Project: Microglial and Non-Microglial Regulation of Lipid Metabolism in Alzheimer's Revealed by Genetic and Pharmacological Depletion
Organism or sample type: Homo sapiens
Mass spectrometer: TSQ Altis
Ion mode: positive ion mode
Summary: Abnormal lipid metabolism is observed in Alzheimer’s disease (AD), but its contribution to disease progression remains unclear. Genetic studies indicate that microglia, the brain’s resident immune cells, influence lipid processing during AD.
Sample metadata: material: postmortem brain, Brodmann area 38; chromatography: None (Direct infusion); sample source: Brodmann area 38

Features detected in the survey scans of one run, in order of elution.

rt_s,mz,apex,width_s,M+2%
313,654.1,2.3e5,6,-
314,891.3,2.3e5,10,-
314,638.7,2.3e5,7,-
314,937.1,2.2e5,5,-
314,867.2,2.0e5,8,-
315,979.0,1.7e5,6,-
316,912.9,2.4e5,33,-
317,706.3,2.5e5,8,-
317,684.8,2.5e5,7,-
317,614.2,2.3e5,10,-
317,980.4,2.0e5,16,-
317,884.1,2.3e5,21,-
318,919.4,2.1e5,19,-
319,920.3,2.4e5,11,-
319,982.5,2.3e5,271,-
319,868.3,2.2e5,9,-
319,925.7,2.1e5,268,-
319,894.0,2.1e5,18,-
319,977.0,1.8e5,11,-
319,873.1,1.7e5,8,-
321,987.7,2.5e5,37,-
321,958.3,2.4e5,20,-
321,968.4,2.3e5,20,-
321,954.1,2.2e5,23,-
321,991.1,2.1e5,16,-
321,686.7,2.7e5,7,-
321,609.0,2.6e5,6,-
321,938.7,2.1e5,12,-
321,716.9,2.0e5,6,-
322,864.3,2.7e5,18,-
322,888.1,2.0e5,270,-
322,978.2,1.8e5,15,-
323,656.0,2.8e5,10,-
323,870.9,2.4e5,6,-
323,887.7,2.4e5,8,-
323,986.1,2.3e5,22,-
324,648.1,2.5e5,12,-
324,892.2,2.3e5,11,-
324,908.2,2.1e5,9,-
324,955.1,1.8e5,6,-
325,988.5,2.2e5,13,-
325,979.7,2.2e5,22,-
325,718.1,2.6e5,14,-
325,964.9,2.5e5,38,-
325,853.0,2.5e5,6,-
326,618.0,2.4e5,6,-
327,603.8,2.7e5,18,-
327,970.9,2.1e5,33,-
328,949.7,2.7e5,33,-
328,986.6,2.6e5,34,-
328,925.3,2.0e5,15,-
328,994.5,2.0e5,16,-
329,967.8,2.7e5,8,-
329,951.7,2.6e5,26,-
329,829.2,2.3e5,10,-
329,905.2,2.2e5,26,-
329,980.0,1.6e5,6,-
329,889.1,2.2e5,9,-
329,938.1,2.0e5,11,-
330,715.8,2.7e5,9,-
330,950.9,2.0e5,6,-
331,897.9,2.5e5,9,-
331,658.0,2.5e5,25,-
331,886.1,2.4e5,6,-
331,907.5,2.1e5,35,-
332,956.6,2.7e5,24,-
332,655.7,2.6e5,16,-
332,962.2,2.5e5,7,-
332,652.8,2.5e5,8,-
332,975.8,2.4e5,18,-
332,917.0,2.4e5,16,-
332,954.6,2.3e5,29,-
332,862.2,2.3e5,6,-
332,837.4,2.2e5,16,-
332,982.1,2.0e5,15,-
332,872.1,2.0e5,6,-
332,992.5,1.8e5,18,-
333,856.5,2.6e5,5,-
333,825.9,2.6e5,13,-
333,923.6,2.1e5,18,-
333,994.9,2.1e5,14,-
333,979.1,1.9e5,12,-
333,627.9,2.5e5,23,-
333,952.2,2.5e5,13,-
333,900.0,2.5e5,11,-
334,980.5,2.3e5,18,-
335,859.5,2.7e5,46,-
335,943.4,2.5e5,20,-
335,909.1,2.5e5,10,-
335,956.3,2.0e5,11,-
336,623.7,2.6e5,11,-
336,991.6,2.3e5,29,-
336,919.7,2.1e5,36,-
336,936.0,2.1e5,15,-
337,716.9,2.7e5,9,-
337,870.8,2.7e5,9,-
337,614.9,2.5e5,10,-
337,902.6,2.5e5,9,-
337,829.4,2.3e5,10,-
337,863.9,2.0e5,16,-
337,654.2,2.6e5,8,-
337,621.8,2.6e5,19,-
337,703.5,2.5e5,9,-
337,972.0,2.2e5,31,-
337,888.2,2.2e5,6,-
337,901.2,2.1e5,21,-
338,966.2,2.5e5,25,-
338,953.3,2.4e5,9,-
338,968.0,2.2e5,11,-
338,986.9,2.0e5,17,-
338,955.0,1.8e5,10,-
339,873.5,2.6e5,299,-
339,998.0,2.5e5,10,-
339,889.6,2.4e5,26,-
339,858.2,2.4e5,6,-
339,934.4,2.2e5,6,-
339,983.3,1.9e5,7,-
340,863.1,2.4e5,15,-
341,871.7,2.7e5,34,-
341,917.6,2.6e5,17,-
341,938.8,2.6e5,7,-
341,976.6,2.4e5,41,-
341,984.2,2.1e5,8,-
341,883.0,1.9e5,5,-
341,884.2,2.5e5,17,-
341,964.2,2.4e5,42,-
341,885.1,2.3e5,11,-
341,879.0,2.0e5,10,-
342,904.4,2.6e5,40,-
342,903.4,2.2e5,7,-
342,979.2,2.0e5,7,-
342,969.2,1.9e5,10,-
342,881.1,1.8e5,6,-
343,884.6,2.7e5,14,-
343,960.0,2.6e5,13,-
343,602.4,2.6e5,47,-
343,929.1,2.4e5,16,-
343,983.0,2.4e5,38,-
343,970.5,2.4e5,12,-
344,954.5,2.3e5,33,-
344,975.6,1.9e5,4,-
345,842.2,2.4e5,5,-
345,956.2,2.1e5,6,-
345,923.2,1.8e5,6,-
345,875.3,1.8e5,6,-
345,959.1,2.2e5,3,-
345,908.2,2.0e5,6,-
346,916.3,2.7e5,4,-
346,974.1,2.4e5,42,-
346,982.5,2.3e5,39,-
346,939.3,2.2e5,9,-
346,971.0,2.1e5,6,-
347,923.6,2.7e5,4,-
347,989.2,2.0e5,14,-
348,911.7,2.6e5,23,-
348,750.3,2.3e5,7,-
348,825.1,2.3e5,10,-
348,973.0,2.2e5,26,-
348,877.9,2.0e5,6,-
349,725.9,2.7e5,6,-
349,718.3,2.7e5,6,-
349,942.7,2.6e5,30,-
349,954.9,2.4e5,22,-
349,940.4,2.4e5,6,-
349,988.3,1.9e5,10,-
349,953.3,1.6e5,7,-
349,951.4,2.7e5,25,-
349,701.8,2.5e5,13,-
349,986.5,2.5e5,42,-
349,925.7,2.5e5,22,-
349,981.0,2.0e5,30,-
349,992.0,2.0e5,6,-
350,882.6,2.8e5,17,-
350,936.6,2.7e5,74,-
350,927.2,2.1e5,18,-
350,975.9,1.8e5,8,-
351,971.7,2.6e5,14,-
351,885.8,2.5e5,19,-
351,627.8,2.0e5,7,-
352,608.7,2.2e5,5,-
352,877.0,2.2e5,11,-
353,964.7,2.5e5,8,-
353,925.5,2.5e5,15,-
353,887.6,2.4e5,60,-
353,987.4,2.0e5,12,-
353,852.0,2.0e5,6,-
354,907.6,2.5e5,18,-
354,918.0,2.4e5,10,-
354,905.4,2.2e5,17,-
354,941.0,2.1e5,5,-
354,998.8,2.1e5,6,-
354,690.2,2.4e5,30,-
354,889.1,2.3e5,17,-
354,982.7,2.2e5,6,-
354,891.0,2.1e5,6,-
354,956.2,2.0e5,5,-
354,986.0,1.9e5,14,-
355,690.6,2.7e5,10,-
355,988.9,2.4e5,35,-
355,912.3,2.3e5,22,-
355,950.8,2.1e5,10,-
356,672.3,2.7e5,20,-
356,716.7,2.7e5,21,-
356,910.0,2.4e5,14,-
356,885.1,2.3e5,11,-
356,958.2,2.2e5,20,-
356,975.4,2.0e5,12,-
357,603.7,2.7e5,14,-
357,879.8,2.7e5,15,-
357,942.0,2.6e5,22,-
357,879.0,2.1e5,13,-
358,953.8,2.5e5,14,-
358,859.9,2.3e5,10,-
358,977.1,1.8e5,10,-
358,937.8,1.7e5,10,-
358,938.5,2.4e5,22,-
359,985.6,2.3e5,52,-
359,894.0,2.2e5,6,-
359,950.5,2.2e5,14,-
360,978.7,2.6e5,28,-
360,889.6,2.5e5,26,-
360,983.4,2.4e5,30,-
360,872.7,2.3e5,18,-
361,906.2,2.0e5,18,-
361,925.2,1.9e5,6,-
361,983.1,1.4e5,10,-
362,717.6,2.7e5,14,-
362,952.3,2.2e5,19,-
362,893.1,2.2e5,6,-
362,897.3,2.5e5,6,-
362,923.4,2.4e5,63,-
362,877.9,2.3e5,9,-
363,837.1,2.6e5,10,-
363,825.4,2.5e5,6,-
363,656.9,2.4e5,16,-
363,979.3,2.3e5,11,-
363,858.0,1.8e5,6,-
363,969.1,1.8e5,13,-
363,988.0,1.2e5,6,-
364,911.2,2.3e5,6,-
366,996.3,2.4e5,3,-
366,885.4,2.4e5,10,-
366,988.4,1.9e5,6,-
366,913.1,2.7e5,10,-
366,906.7,2.7e5,59,-
366,924.3,2.4e5,42,-
366,857.2,2.4e5,11,-
366,934.5,2.2e5,15,-
366,971.3,2.2e5,19,-
367,889.5,2.1e5,10,-
368,698.6,2.7e5,4,-
368,991.6,2.6e5,26,-
368,634.7,2.3e5,10,-
368,672.2,2.3e5,8,-
368,919.1,2.3e5,17,-
368,902.5,2.2e5,9,-
369,895.5,2.7e5,37,-
369,959.6,2.7e5,27,-
370,645.9,2.3e5,6,-
370,643.3,2.7e5,6,-
370,973.0,2.3e5,14,-
370,923.0,2.2e5,15,-
371,643.6,2.6e5,17,-
372,886.4,2.6e5,26,-
372,918.6,2.4e5,23,-
373,966.1,2.5e5,8,-
373,847.0,2.3e5,10,-
373,960.0,2.1e5,10,-
374,866.8,2.5e5,4,-
374,885.0,2.4e5,6,-
374,715.3,2.6e5,14,-
374,957.2,2.5e5,14,-
374,953.3,2.3e5,19,-
374,984.2,2.1e5,10,-
374,976.9,2.1e5,34,-
374,964.4,1.9e5,10,-
375,967.1,2.5e5,8,-
375,998.2,2.4e5,19,-
375,985.6,2.3e5,24,-
376,720.0,2.6e5,6,-
376,951.6,2.6e5,22,-
376,903.9,2.6e5,22,-
376,972.1,2.4e5,11,-
376,980.0,1.7e5,14,-
377,926.7,2.4e5,30,-
377,687.7,2.0e5,6,-
378,862.9,2.6e5,11,-
378,874.3,2.5e5,32,-
378,981.8,1.7e5,5,-
378,916.9,2.7e5,30,-
378,936.0,2.7e5,6,-
378,907.5,2.6e5,41,-
378,997.4,2.5e5,11,-
378,671.9,2.4e5,10,-
378,969.4,2.4e5,29,-
379,995.3,2.7e5,55,-
379,892.3,2.6e5,21,-
379,883.9,2.4e5,6,-
379,994.5,2.2e5,39,-
379,873.3,2.2e5,9,-
380,823.9,2.7e5,6,-
381,941.7,2.6e5,6,-
381,889.8,2.5e5,14,-
381,996.9,2.4e5,13,-
381,975.5,2.4e5,21,-
381,989.6,2.2e5,22,-
381,744.1,2.0e5,7,-
381,875.2,1.9e5,11,-
382,729.2,2.6e5,29,-
382,918.9,2.3e5,4,-
382,955.6,2.2e5,10,-
382,891.6,2.6e5,11,-
382,700.8,2.5e5,8,-
382,942.3,2.5e5,18,-
382,979.5,2.3e5,17,-
382,968.0,1.9e5,15,-
383,904.5,2.6e5,15,-
383,934.2,2.3e5,18,-
383,887.7,2.2e5,22,-
383,877.3,2.2e5,14,-
384,925.5,2.3e5,23,-
385,954.5,2.8e5,5,-
385,983.0,2.2e5,18,-
385,938.0,2.1e5,14,-
386,872.9,2.6e5,7,-
386,965.2,2.5e5,34,-
386,846.1,2.4e5,9,-
386,879.9,2.2e5,6,-
386,977.5,2.0e5,12,-
386,988.3,1.9e5,7,-
386,944.0,2.6e5,12,-
386,935.5,2.5e5,58,-
386,971.0,2.1e5,8,-
387,972.0,2.5e5,3,-
387,925.8,2.3e5,22,-
387,701.9,2.3e5,14,-
387,981.9,2.2e5,7,-
387,933.3,1.9e5,7,-
388,952.2,2.2e5,7,-
388,966.3,2.1e5,11,-
389,894.2,2.7e5,11,-
389,987.8,2.5e5,30,-
389,955.4,2.5e5,15,-
390,926.5,2.7e5,26,-
390,953.5,2.5e5,18,-
390,889.5,2.3e5,9,-
390,975.9,2.1e5,6,-
390,908.1,2.4e5,22,-
391,655.6,2.7e5,5,-
391,972.4,2.4e5,12,-
391,865.8,2.3e5,7,-
391,917.0,1.6e5,6,-
392,957.7,2.6e5,25,-
392,956.1,2.5e5,23,-
392,950.7,2.5e5,22,-
392,984.6,2.3e5,17,-
392,986.5,2.1e5,21,-
392,970.7,1.8e5,14,-
392,874.0,1.8e5,10,-
393,905.1,2.5e5,7,-
393,954.0,2.4e5,50,-
394,993.8,2.4e5,28,-
394,729.2,1.9e5,5,-
394,672.9,2.7e5,20,-
394,920.0,1.9e5,12,-
394,970.2,1.7e5,5,-
395,958.3,2.3e5,21,-
395,828.0,2.3e5,6,-
395,978.4,2.2e5,13,-
395,963.5,2.2e5,9,-
396,889.2,2.3e5,20,-
396,995.6,2.3e5,44,-
396,903.2,2.2e5,7,-
396,977.2,1.7e5,8,-
397,979.8,1.8e5,22,-
398,717.1,2.6e5,9,-
398,905.5,2.5e5,6,-
398,934.9,2.5e5,10,-
398,954.8,2.0e5,33,-
399,966.2,2.4e5,10,-
399,942.3,2.2e5,14,-
399,955.7,2.1e5,10,-
399,913.2,1.9e5,9,-
400,842.0,2.7e5,6,-
400,875.9,2.7e5,20,-
400,941.6,2.6e5,22,-
400,964.4,2.6e5,22,-
400,982.3,2.6e5,22,-
400,677.1,2.4e5,6,-
400,992.4,2.2e5,33,-
401,949.3,2.3e5,14,-
401,909.0,2.2e5,5,-
401,720.3,2.1e5,4,-
401,927.1,1.8e5,18,-
402,996.2,2.6e5,13,-
402,937.0,2.5e5,7,-
402,989.0,2.5e5,10,-
402,939.4,2.3e5,30,-
402,971.1,2.3e5,15,-
402,934.0,2.1e5,10,-
